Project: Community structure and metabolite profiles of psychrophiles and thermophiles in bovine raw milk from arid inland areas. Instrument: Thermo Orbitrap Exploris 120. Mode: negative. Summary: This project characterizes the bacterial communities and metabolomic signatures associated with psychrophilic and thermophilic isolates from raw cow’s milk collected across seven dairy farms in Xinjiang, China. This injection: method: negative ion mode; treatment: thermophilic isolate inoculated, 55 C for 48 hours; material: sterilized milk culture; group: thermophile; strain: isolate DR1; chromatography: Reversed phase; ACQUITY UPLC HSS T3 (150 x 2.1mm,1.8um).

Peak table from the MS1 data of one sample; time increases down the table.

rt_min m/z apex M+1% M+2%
0.03 116.9238 2.9e4 - -
0.03 112.9861 1.4e5 - -
0.04 112.9861 1.4e5 - -
0.05 114.9345 1.6e5 - -
0.05 156.8952 1.7e4 - -
0.07 194.8912 2.6e4 - -
0.07 194.9248 2.3e4 - -
0.07 356.9249 1.7e4 - -
0.11 341.7967 2.8e4 - -
0.11 111.0204 7.6e4 - -
0.12 178.9112 1.5e4 - -
0.13 114.9345 1.8e5 - -
0.17 398.7630 4.8e4 - -
0.17 402.7655 2.5e4 - -
0.17 194.8879 1.7e4 - -
0.18 335.7989 1.6e4 - -
0.20 394.7653 3.6e4 - -
0.23 524.8277 1.7e4 - -
0.23 326.9094 1.5e4 - -
0.25 194.8971 8.7e4 - -
0.25 112.9554 3.0e4 - -
0.25 116.9344 2.7e4 - -
0.26 155.9943 1.7e4 - -
0.26 397.7641 4.4e4 - -
0.27 401.7636 1.9e4 - -
0.27 195.8945 1.5e4 - -
0.27 159.8928 2.4e4 - -
0.27 398.9159 1.6e4 - -
0.28 399.7640 3.5e4 - -
0.28 470.8605 1.6e4 - -
0.28 194.8879 2.0e4 - -
0.29 300.9666 5.6e4 - -
0.30 370.8699 2.0e4 - -
0.30 348.0128 2.8e4 - -
0.30 474.8916 1.8e4 - -
0.31 194.9248 2.3e4 - -
0.35 173.0361 1.6e4 - -
0.36 173.0558 2.3e4 - -
0.37 310.9029 3.1e4 27 -
0.38 274.8901 3.1e4 - -
